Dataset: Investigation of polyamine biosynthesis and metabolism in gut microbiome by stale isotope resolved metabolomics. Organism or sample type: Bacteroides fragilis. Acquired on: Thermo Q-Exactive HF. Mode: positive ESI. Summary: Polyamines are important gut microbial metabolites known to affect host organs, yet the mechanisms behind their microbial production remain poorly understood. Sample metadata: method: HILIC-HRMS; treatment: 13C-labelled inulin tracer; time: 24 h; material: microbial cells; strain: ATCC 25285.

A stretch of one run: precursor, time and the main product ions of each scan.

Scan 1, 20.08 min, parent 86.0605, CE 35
86.061	100
70.066	13
69.071	25
69.034	22
67.066	10
66.936	9

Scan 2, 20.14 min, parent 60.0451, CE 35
60.082	3
60.064	3
60.056	9
60.045	12
59.061	100

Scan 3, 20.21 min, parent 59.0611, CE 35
59.061	100
50.049	1

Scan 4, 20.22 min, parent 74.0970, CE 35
74.097	100
64.663	1
64.175	1
59.832	2
59.831	2
57.657	1
56.050	4
55.605	2
55.558	1
55.529	1
53.452	1
52.666	1
51.857	1

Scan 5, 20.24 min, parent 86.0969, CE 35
86.097	100
73.979	3
70.066	5
69.071	6
69.034	6
68.025	3
60.055	3
57.034	2
54.021	2

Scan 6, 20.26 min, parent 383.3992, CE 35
230.048	25
193.133	100
133.044	22
52.948	24

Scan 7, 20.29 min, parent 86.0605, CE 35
86.061	100
70.066	14
69.071	14
69.034	26

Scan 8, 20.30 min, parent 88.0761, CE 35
88.076	100
70.066	8

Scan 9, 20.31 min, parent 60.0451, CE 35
60.045	100
54.059	4

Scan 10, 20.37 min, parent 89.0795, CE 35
89.080	100
72.081	29
72.045	49
70.066	43
61.986	6

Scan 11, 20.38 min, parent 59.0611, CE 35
59.061	100
59.035	1

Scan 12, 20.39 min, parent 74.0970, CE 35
74.097	100
64.674	1
62.131	1
59.833	2
59.733	1
57.633	1
56.050	3
55.607	1
55.571	1
55.556	1
55.485	1
55.463	2
51.470	1

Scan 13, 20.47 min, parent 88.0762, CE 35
88.076	100
73.026	1
70.066	7
59.910	1

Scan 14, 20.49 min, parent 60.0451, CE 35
60.045	100
58.002	5

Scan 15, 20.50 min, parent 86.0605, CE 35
86.061	100
82.985	11
78.912	12
70.066	24
69.071	32
69.034	26
56.995	11

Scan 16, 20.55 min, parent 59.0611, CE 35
59.061	100

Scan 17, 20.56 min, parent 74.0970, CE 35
74.097	100
67.759	1
67.269	1
65.789	1
64.618	1
57.714	1
57.669	1
57.581	1
57.502	1
57.297	1
56.050	3
55.578	1
55.561	1
53.622	1

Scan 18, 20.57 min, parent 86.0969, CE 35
86.097	100
72.927	4
70.066	4
69.071	7
69.034	5
60.015	3

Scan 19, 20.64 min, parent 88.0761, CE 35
88.076	100
70.066	6
59.989	1
59.957	1

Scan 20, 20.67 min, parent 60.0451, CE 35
60.081	2
60.064	4
60.056	11
60.045	15
59.061	100

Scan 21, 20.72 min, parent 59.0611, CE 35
59.061	100

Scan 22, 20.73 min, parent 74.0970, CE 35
74.097	100
69.956	1
66.329	1
64.670	2
64.644	2
62.166	1
59.841	2
57.669	1
56.050	3
55.591	1
53.623	1
53.605	2
51.863	1
51.737	2

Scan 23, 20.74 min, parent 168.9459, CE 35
150.055	6
128.954	100
123.011	3
100.960	3
86.031	3
63.085	3

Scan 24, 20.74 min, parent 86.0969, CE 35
86.097	100
70.066	6
69.071	5
69.034	5
54.945	2

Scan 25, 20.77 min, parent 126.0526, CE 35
126.055	100
84.045	48
64.032	42

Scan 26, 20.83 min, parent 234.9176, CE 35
144.993	30
128.954	100
112.073	5
61.973	2

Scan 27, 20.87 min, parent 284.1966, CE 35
246.874	67
239.139	97
209.129	79
204.762	100
142.135	54
60.006	64
51.900	52

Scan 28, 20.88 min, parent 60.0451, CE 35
60.082	2
60.065	4
60.056	13
60.045	13
59.061	100

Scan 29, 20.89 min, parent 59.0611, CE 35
59.061	100
50.951	1

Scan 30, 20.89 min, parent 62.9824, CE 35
62.982	100
59.045	25
57.246	24
54.250	28
53.669	24

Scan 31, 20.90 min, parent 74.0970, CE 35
74.097	100
64.698	2
62.290	2
60.011	1
59.907	1
57.659	2
56.050	2
55.646	1
55.644	1
55.633	1
55.631	2
55.567	1
54.159	1
53.676	1

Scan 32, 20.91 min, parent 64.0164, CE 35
61.825	100
59.627	88
59.502	91
54.830	89
51.624	99
51.414	90
51.187	83

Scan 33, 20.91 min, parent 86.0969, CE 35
86.097	100
76.103	3
74.898	3
72.986	3
72.946	3
70.066	7
69.071	6
69.034	4
59.902	3

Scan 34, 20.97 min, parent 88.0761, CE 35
88.076	100
70.066	6
59.987	1
59.941	1

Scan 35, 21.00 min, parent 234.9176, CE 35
144.993	17
128.954	100
112.073	3

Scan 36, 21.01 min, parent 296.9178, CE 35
269.788	100
101.133	90
78.897	96
52.080	76
